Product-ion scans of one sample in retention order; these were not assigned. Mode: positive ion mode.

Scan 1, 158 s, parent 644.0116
{(200.957 9); (203.968 12); (245.972 9); (263.239 7); (280.957 6); (355.947 7); (371.097 8); (389.983 8); (395.015 12); (415.046 9); (428.934 6); (477.995 7); (478.105 10); (499.987 7); (501.986 9); (502.029 10); (518.023 16); (519.999 7); (542.017 13); (543.012 6); (553.993 7); (563.023 7); (577.966 6); (581.985 7); (582.017 23); (582.078 14); (583.025 6); (597.961 9); (602.025 63); (603.029 37); (622.020 7); (637.977 11); (639.965 7); (641.999 8); (644.017 100)}

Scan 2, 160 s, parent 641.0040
{(192.957 10); (310.986 7); (323.222 5); (340.862 4); (402.981 8); (422.146 3); (433.931 7); (440.155 3); (449.171 7); (455.976 5); (465.108 5); (475.009 5); (503.264 4); (517.991 5); (519.167 5); (561.995 5); (579.915 4); (585.974 3); (586.023 5); (599.984 4); (601.902 4); (602.023 100); (603.020 17); (603.070 5); (617.964 4); (619.969 6); (623.030 5); (640.999 14)}

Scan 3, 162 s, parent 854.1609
{(230.863 6); (233.077 18); (321.959 15); (365.142 13); (431.175 8); (445.980 10); (461.855 11); (472.010 11); (493.142 15); (504.856 8); (511.098 6); (511.921 10); (514.823 7); (542.742 15); (574.591 10); (576.531 9); (582.879 6); (619.685 6); (622.039 9); (644.024 100); (645.010 8); (646.004 11); (653.660 5); (665.052 11); (674.273 9); (695.977 13); (698.866 9); (715.994 8); (825.913 8)}

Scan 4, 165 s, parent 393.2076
{(190.828 36); (207.939 100); (229.911 43); (232.941 58); (234.944 68); (271.942 55); (287.953 44); (288.991 69); (306.785 23); (307.145 34); (311.163 19); (313.962 66); (317.097 47); (351.019 51); (371.972 56)}

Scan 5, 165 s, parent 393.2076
{(149.024 54); (163.003 60); (242.037 64); (251.977 59); (260.985 23); (269.096 55); (288.996 67); (301.004 58); (310.001 60); (313.206 54); (329.959 100); (331.386 72); (355.959 55)}

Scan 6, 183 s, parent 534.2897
{(209.101 16); (213.128 100); (213.175 8); (214.138 17); (276.164 9); (298.980 6); (317.077 4); (326.217 9); (337.131 14); (380.148 9); (421.960 10)}

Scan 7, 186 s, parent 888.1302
{(119.070 12); (186.823 15); (191.030 14); (202.955 9); (267.072 25); (267.102 47); (268.073 10); (269.104 5); (416.748 9); (429.081 8); (441.947 12); (460.854 7); (472.872 9); (476.780 6); (517.659 8); (627.216 10); (643.832 7); (643.922 29); (643.997 100); (644.987 13); (677.568 5); (702.990 5); (705.994 8); (713.817 6); (740.892 7); (743.938 7); (772.133 8); (794.652 5); (825.821 7); (865.758 4)}

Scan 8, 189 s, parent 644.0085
{(267.933 11); (279.980 21); (291.949 15); (298.876 16); (309.860 14); (313.229 15); (330.004 14); (339.992 19); (374.919 11); (393.933 12); (393.982 15); (411.117 12); (429.912 10); (458.942 11); (463.074 9); (464.786 9); (472.978 10); (517.992 18); (520.000 14); (524.816 19); (526.205 10); (527.926 10); (538.014 18); (539.984 14); (540.946 11); (555.047 11); (555.357 9); (582.033 26); (602.006 100); (602.055 46); (603.005 35); (605.189 11); (619.931 23); (639.724 12); (639.856 18); (639.978 15)}

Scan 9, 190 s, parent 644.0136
{(249.971 29); (258.877 21); (290.990 21); (338.211 20); (372.936 17); (399.851 17); (430.963 22); (444.739 9); (456.017 21); (459.998 18); (477.981 10); (480.909 13); (499.953 15); (501.994 16); (520.009 23); (522.022 10); (526.714 18); (538.006 15); (578.102 13); (580.952 13); (581.996 32); (582.049 25); (601.272 11); (601.959 21); (602.026 100); (603.037 47); (617.910 19); (619.515 12); (638.990 16); (639.924 10); (639.989 14); (641.021 19); (641.477 12)}

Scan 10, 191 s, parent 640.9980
{(206.962 9); (248.952 8); (301.009 9); (310.002 7); (318.993 13); (351.962 9); (352.941 6); (376.941 6); (381.020 8); (394.981 5); (455.093 7); (455.966 6); (458.811 7); (509.156 9); (515.939 8); (517.997 8); (518.988 6); (520.013 6); (523.714 8); (532.952 5); (541.999 10); (543.019 6); (557.928 6); (581.984 8); (582.032 9); (601.946 12); (602.021 100); (603.020 27); (603.054 17); (631.531 8); (637.979 6)}

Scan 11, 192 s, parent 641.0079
{(152.075 7); (223.086 9); (242.864 9); (350.967 13); (356.150 7); (393.993 8); (422.707 9); (436.366 15); (456.008 9); (463.874 16); (517.949 13); (520.012 7); (534.788 7); (537.991 8); (540.016 10); (550.755 8); (562.009 7); (562.040 11); (563.993 7); (581.964 11); (582.059 8); (601.840 9); (601.946 17); (602.029 100); (602.226 12); (603.012 23); (619.919 8)}

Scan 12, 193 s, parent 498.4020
{(100.104 14); (103.989 9); (182.153 24); (195.040 8); (199.203 14); (209.153 28); (209.173 29); (210.159 65); (227.180 12); (236.936 12); (271.937 12); (285.929 8); (288.862 9); (308.138 16); (319.217 12); (326.294 28); (335.233 13); (335.318 13); (336.236 19); (337.228 10); (343.302 9); (355.241 11); (368.814 11); (381.064 8); (417.304 13); (435.252 10); (435.320 70); (435.374 15); (436.326 12); (437.334 14); (453.267 32); (453.332 100); (453.374 51); (453.420 22); (454.348 38); (476.377 10)}

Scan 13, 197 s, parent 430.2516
{(102.093 16); (105.064 11); (115.039 20); (123.116 26); (141.049 4); (159.059 26); (176.092 16); (184.087 8); (200.888 6); (216.121 100); (217.108 10); (217.139 13); (242.122 6); (277.101 5); (281.090 7); (296.011 6); (302.914 8); (335.201 7); (343.217 5); (376.464 4); (408.490 7); (428.230 4); (430.255 12)}

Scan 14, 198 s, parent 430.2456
{(99.048 11); (102.089 10); (115.038 8); (116.031 4); (116.908 1); (120.079 3); (123.118 10); (123.144 3); (128.084 3); (159.062 45); (159.104 4); (160.064 7); (161.083 4); (176.089 2); (216.122 100); (217.116 7); (217.156 3); (229.024 3); (242.144 12); (255.066 2); (271.179 3); (322.910 1); (354.959 3); (377.172 4); (430.241 6)}

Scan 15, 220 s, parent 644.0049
{(213.012 10); (248.897 9); (291.925 7); (310.980 7); (316.948 7); (336.038 9); (360.129 8); (372.977 11); (393.988 13); (424.886 12); (432.492 9); (446.844 7); (456.001 13); (476.880 7); (478.005 7); (478.128 7); (478.895 7); (509.769 7); (518.003 14); (522.989 8); (539.003 9); (539.983 13); (540.020 14); (542.015 11); (561.999 7); (583.011 10); (588.827 12); (599.938 7); (602.019 65); (603.037 12); (604.028 9); (618.966 12); (637.966 11); (639.987 13); (642.399 7); (643.999 100)}

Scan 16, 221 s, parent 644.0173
{(162.962 25); (240.981 30); (245.064 28); (319.963 30); (329.224 20); (330.941 24); (356.829 18); (392.010 19); (393.960 17); (410.948 16); (414.844 18); (421.225 30); (455.115 20); (458.752 22); (477.031 18); (477.991 16); (485.076 15); (512.874 17); (517.605 17); (520.046 22); (534.719 15); (540.033 36); (555.067 26); (555.905 16); (577.958 30); (578.716 22); (595.944 21); (599.947 17); (602.008 94); (602.049 54); (602.955 20); (603.041 43); (619.878 28); (637.711 17); (639.996 17); (644.022 100)}

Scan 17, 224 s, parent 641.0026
{(200.073 11); (204.052 9); (239.140 9); (271.210 9); (280.139 11); (290.943 7); (329.993 13); (337.266 9); (338.948 6); (359.236 11); (392.087 10); (393.257 5); (413.092 14); (441.786 8); (476.959 8); (480.838 7); (497.934 8); (501.051 13); (502.576 10); (506.764 7); (525.672 7); (525.778 8); (542.187 6); (543.016 7); (557.026 15); (573.983 13); (582.026 19); (588.450 12); (590.885 10); (597.818 6); (602.023 100); (603.025 21); (604.047 7); (619.621 6); (624.027 7); (641.001 16)}

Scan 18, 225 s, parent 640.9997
{(212.909 22); (249.105 10); (259.056 11); (309.934 20); (330.826 8); (381.231 14); (426.762 6); (427.182 9); (430.073 13); (436.003 12); (439.716 8); (456.959 13); (484.832 19); (517.970 8); (522.009 8); (539.967 8); (540.931 12); (541.929 14); (542.232 11); (554.725 8); (582.001 13); (583.009 7); (599.891 12); (600.804 7); (601.919 15); (601.989 45); (602.048 100); (602.122 14); (602.991 16); (603.035 26); (636.024 12); (640.997 48)}

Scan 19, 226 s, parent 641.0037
{(253.122 15); (311.002 16); (322.710 16); (337.091 14); (338.884 15); (366.873 14); (414.964 12); (418.182 19); (422.219 15); (430.998 15); (442.847 15); (460.683 13); (486.760 12); (517.986 17); (520.022 10); (551.008 12); (554.808 14); (561.983 17); (601.896 14); (601.983 100); (602.048 59); (602.100 40); (602.208 11); (602.251 15); (602.952 23); (602.988 23); (604.041 11); (622.016 18); (626.328 12)}

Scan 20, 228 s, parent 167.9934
{(103.037 8); (107.998 8); (109.009 48); (124.018 22); (135.010 100); (136.015 51); (137.022 7); (138.052 5); (167.996 82)}

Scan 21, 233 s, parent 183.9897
{(95.024 2); (97.044 3); (97.968 2); (102.034 4); (108.003 20); (109.003 4); (110.000 3); (113.959 3); (114.972 2); (122.004 25); (123.003 3); (124.008 2); (130.023 1); (130.044 3); (132.990 1); (138.969 6); (139.957 3); (141.026 1); (164.967 3); (165.978 100); (166.983 11); (167.943 1); (167.970 8); (168.000 2); (169.000 2)}

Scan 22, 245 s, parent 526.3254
{(133.089 100); (146.080 10); (177.114 20); (214.920 12); (226.876 11); (283.189 14); (311.005 12); (327.208 9); (338.995 10); (342.155 8); (375.835 9); (402.998 5); (438.975 8); (444.214 12); (481.273 10); (508.932 10)}

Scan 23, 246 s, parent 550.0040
{(111.066 20); (124.087 22); (133.065 14); (133.089 100); (139.080 13); (168.106 15); (174.028 18); (175.087 12); (177.090 16); (177.117 65); (196.024 12); (226.950 13); (232.934 12); (239.128 9); (265.138 9); (265.195 11); (266.850 12); (269.108 12); (279.155 13); (298.876 12); (312.988 9); (324.798 12); (345.024 17); (345.129 9); (346.913 17); (369.015 8); (375.214 16); (382.783 8); (388.697 11); (437.207 14); (439.074 11); (455.173 9); (468.886 8); (491.049 9); (494.022 18); (548.044 15)}

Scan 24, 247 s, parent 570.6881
{(102.064 73); (133.055 16); (133.083 100); (133.106 18); (134.090 16); (146.097 21); (166.091 16); (168.101 18); (175.096 12); (177.117 47); (197.066 13); (204.889 12); (221.133 34); (243.161 10); (253.175 11); (283.920 11); (284.879 14); (312.815 12); (329.152 11); (346.831 12); (355.665 10); (356.989 13); (365.967 16); (372.746 12); (375.191 18); (393.191 11); (397.696 21); (438.231 10); (453.884 10); (470.899 10); (471.170 14); (485.203 10); (567.304 17)}

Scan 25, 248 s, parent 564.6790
{(102.074 21); (133.090 100); (133.162 19); (159.099 16); (177.108 36); (192.045 5); (203.123 5); (221.145 15); (254.940 6); (305.194 7); (318.962 13); (363.958 13); (366.825 16); (383.238 12); (403.015 12); (411.080 18); (415.187 14); (415.832 9); (427.039 9); (448.843 11); (460.200 7); (475.130 9); (506.933 12); (524.992 12)}

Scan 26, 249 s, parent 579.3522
{(117.092 15); (133.086 100); (159.101 19); (177.123 28); (219.002 13); (239.153 14); (282.900 11); (305.859 19); (311.997 15); (366.132 14); (397.291 14); (407.263 19); (414.798 8); (418.688 13); (439.013 10); (442.908 23); (464.809 8); (478.992 13); (483.838 7); (494.138 5); (519.010 11); (577.368 5)}

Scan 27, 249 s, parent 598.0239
{(102.068 17); (111.071 13); (113.060 10); (115.076 18); (117.097 14); (122.051 18); (133.087 100); (134.089 21); (142.020 8); (144.074 16); (154.983 16); (155.099 9); (159.104 12); (175.082 25); (177.117 21); (178.117 17); (180.932 7); (188.114 30); (210.116 13); (221.138 33); (223.150 10); (276.145 15); (283.168 14); (285.168 8); (287.158 9); (297.112 8); (305.181 9); (309.191 14); (327.196 16); (353.214 10); (364.927 8); (441.874 10); (442.279 8); (475.978 7); (492.840 9); (581.068 8)}

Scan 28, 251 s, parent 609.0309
{(102.069 22); (113.060 14); (115.061 9); (120.993 10); (133.091 100); (134.098 16); (141.904 23); (146.098 16); (155.082 16); (155.109 29); (175.096 16); (177.077 11); (177.123 47); (199.138 20); (221.148 11); (223.147 13); (239.149 15); (263.047 14); (265.200 11); (282.893 10); (302.067 17); (353.206 26); (354.250 13); (356.244 12); (359.222 13); (393.219 12); (397.272 11); (399.008 13); (421.072 14); (421.221 14); (484.836 11); (485.278 12); (501.946 12); (508.901 9); (569.233 14); (586.583 12)}

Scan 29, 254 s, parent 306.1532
{(119.053 23); (128.066 5); (129.073 15); (140.017 7); (142.093 10); (153.073 7); (156.077 7); (156.992 7); (157.067 7); (157.110 6); (166.080 4); (167.091 23); (170.075 9); (171.080 8); (179.060 10); (185.099 15); (186.029 7); (195.088 17); (196.064 4); (196.966 6); (198.073 9); (199.073 6); (213.100 100); (214.102 21); (215.950 9); (219.984 7); (246.896 6); (254.863 5); (266.994 5); (286.253 2); (288.235 6); (290.225 5)}

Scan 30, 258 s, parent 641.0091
{(133.084 29); (177.114 9); (179.048 19); (192.893 14); (287.021 15); (303.094 10); (310.996 16); (331.017 15); (331.965 12); (348.857 9); (353.207 17); (365.141 12); (371.971 10); (393.988 8); (435.031 19); (478.014 9); (494.040 7); (500.806 6); (517.993 20); (540.027 13); (551.279 8); (552.875 11); (564.729 8); (571.331 9); (575.968 16); (582.016 9); (582.996 8); (600.050 5); (602.036 100); (603.038 12); (603.909 5); (603.964 6); (604.037 6); (617.999 8); (619.021 16); (619.989 12)}

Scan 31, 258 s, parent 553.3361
{(96.078 8); (102.069 14); (111.069 13); (113.055 12); (131.066 21); (133.084 100); (138.031 10); (144.079 17); (146.098 12); (155.103 18); (159.107 7); (165.090 16); (166.095 22); (169.016 13); (177.111 44); (178.114 14); (201.102 9); (221.136 20); (239.199 10); (283.184 8); (284.136 9); (288.150 9); (291.208 13); (305.152 8); (314.880 8); (327.204 8); (340.158 11); (362.184 11); (369.129 9); (393.229 10); (402.933 8); (431.018 11); (437.204 8); (437.285 12); (504.264 10); (516.224 9)}

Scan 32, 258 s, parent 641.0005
{(111.074 36); (120.979 33); (168.940 22); (288.934 22); (318.965 16); (331.006 21); (362.065 20); (413.204 18); (424.774 18); (460.978 16); (502.790 20); (519.000 28); (526.132 17); (532.702 19); (534.034 33); (537.992 26); (540.021 19); (540.998 32); (542.021 25); (554.027 17); (560.026 33); (582.011 21); (601.988 95); (602.039 100); (602.985 28); (603.030 64); (604.043 19); (619.962 22); (622.051 20); (626.816 20); (631.015 18)}

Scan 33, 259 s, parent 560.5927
{(102.061 25); (117.100 15); (119.046 12); (121.040 19); (131.080 13); (133.080 100); (144.084 18); (146.093 18); (150.938 16); (168.092 17); (170.032 21); (174.078 23); (177.109 100); (178.127 24); (195.038 14); (195.140 12); (196.099 15); (219.115 19); (221.139 20); (243.135 21); (283.175 12); (349.190 17); (437.193 12); (437.239 16); (437.282 18); (467.106 16); (484.337 17); (485.245 15); (499.849 11); (507.253 14); (519.295 13); (525.264 11); (557.293 15)}

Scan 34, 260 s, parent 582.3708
{(124.081 14); (133.090 100); (146.100 32); (155.104 15); (166.100 17); (175.091 15); (177.111 45); (221.133 41); (222.145 10); (227.100 11); (235.786 12); (247.156 9); (265.161 22); (266.158 9); (283.182 16); (283.221 12); (286.803 9); (287.135 10); (295.028 9); (296.091 10); (296.204 10); (311.172 12); (312.135 14); (336.143 18); (336.942 10); (344.857 11); (393.206 11); (394.192 9); (419.200 9); (433.214 9); (435.002 10); (436.081 9); (437.248 11); (459.298 14); (569.301 9); (573.343 9)}

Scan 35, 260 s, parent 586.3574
{(102.068 11); (113.058 7); (115.077 7); (122.065 8); (124.077 27); (131.074 10); (133.084 100); (133.106 8); (144.079 22); (155.096 30); (166.092 9); (175.098 8); (177.110 18); (179.030 13); (179.140 7); (186.112 8); (188.114 11); (190.126 8); (214.050 8); (219.105 7); (221.134 18); (237.061 8); (243.120 7); (251.128 10); (265.163 18); (469.265 8); (481.265 9); (525.280 8); (525.310 7); (531.726 11); (543.643 11); (557.997 9); (558.035 19); (564.520 7); (567.290 7); (570.318 9)}

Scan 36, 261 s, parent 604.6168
{(102.065 23); (112.059 19); (115.070 17); (124.078 65); (131.073 20); (133.075 72); (144.090 21); (155.099 48); (159.101 33); (168.130 20); (174.055 19); (176.817 23); (177.105 57); (177.123 100); (187.075 19); (199.136 31); (219.020 16); (221.128 64); (232.109 16); (232.120 20); (259.076 30); (261.069 17); (265.208 17); (266.173 26); (283.184 16); (361.205 23); (379.183 27); (386.849 19); (479.047 18); (481.262 22); (485.261 23); (591.321 18); (593.113 27); (601.921 23); (602.065 17); (602.295 18)}

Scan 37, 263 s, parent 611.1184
{(102.065 25); (111.062 12); (124.079 68); (124.129 15); (131.065 17); (133.081 100); (142.087 29); (144.073 20); (146.089 18); (171.026 14); (177.113 69); (178.118 11); (179.118 17); (199.130 37); (213.025 17); (218.007 11); (221.143 13); (223.160 11); (233.057 14); (236.059 17); (237.150 13); (240.112 14); (258.092 12); (262.128 21); (283.154 13); (284.138 11); (286.966 13); (307.125 17); (335.797 12); (337.176 14); (351.890 13); (355.232 12); (393.210 11); (481.285 12); (533.225 12); (544.972 12)}

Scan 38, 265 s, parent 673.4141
{(102.065 30); (115.081 17); (122.058 8); (124.077 16); (131.074 13); (131.139 10); (133.089 100); (134.086 15); (144.067 9); (144.089 11); (146.101 8); (155.089 16); (166.087 32); (168.111 20); (175.092 25); (177.112 88); (188.117 9); (196.089 11); (210.110 17); (221.138 29); (222.140 13); (239.924 9); (243.138 11); (244.159 8); (254.124 17); (331.184 10); (353.202 13); (358.669 9); (390.718 9); (459.269 11); (481.271 9); (515.249 9); (623.315 8); (642.028 14); (642.979 10); (670.495 11)}

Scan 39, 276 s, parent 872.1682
{(115.056 10); (117.096 14); (131.080 20); (133.084 67); (134.084 16); (136.063 14); (144.084 14); (161.128 14); (166.089 14); (177.094 17); (177.127 24); (178.133 10); (199.120 12); (215.080 9); (219.137 14); (243.097 11); (251.124 100); (251.142 93); (252.116 15); (252.157 30); (289.098 12); (394.193 11); (399.232 11); (430.955 9); (433.067 9); (458.469 9); (501.557 10); (576.643 12); (599.453 10); (642.588 12); (643.882 9); (643.932 14); (643.987 61); (644.078 40); (863.793 10); (869.978 11)}

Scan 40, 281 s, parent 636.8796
{(102.070 39); (117.092 17); (133.085 100); (134.087 26); (137.066 24); (138.036 12); (144.098 12); (146.098 27); (168.113 13); (173.076 14); (177.113 54); (189.022 14); (205.081 10); (210.127 14); (219.127 9); (221.136 19); (239.147 13); (304.921 16); (305.160 12); (328.189 10); (353.196 12); (356.845 14); (424.754 10); (453.911 12); (463.105 9); (474.318 10); (481.264 14); (483.685 10); (500.985 9); (520.024 10); (525.281 10); (526.808 12); (527.239 13); (539.422 16); (559.060 9); (602.017 25)}

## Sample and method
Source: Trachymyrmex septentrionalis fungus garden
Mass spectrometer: maXis
Preparation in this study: Fungus gardens extracted with dichloromethane:methanol 2:1; UltiMate 3000 UPLC, Kinetex C18 1.7 um 50x2.1 mm column, maXis Q-TOF, ESI positive.
Material: fungus garden
Extract: dichloromethane-methanol 2:1
Latitude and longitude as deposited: 33.08 N, 81.77 W
Method: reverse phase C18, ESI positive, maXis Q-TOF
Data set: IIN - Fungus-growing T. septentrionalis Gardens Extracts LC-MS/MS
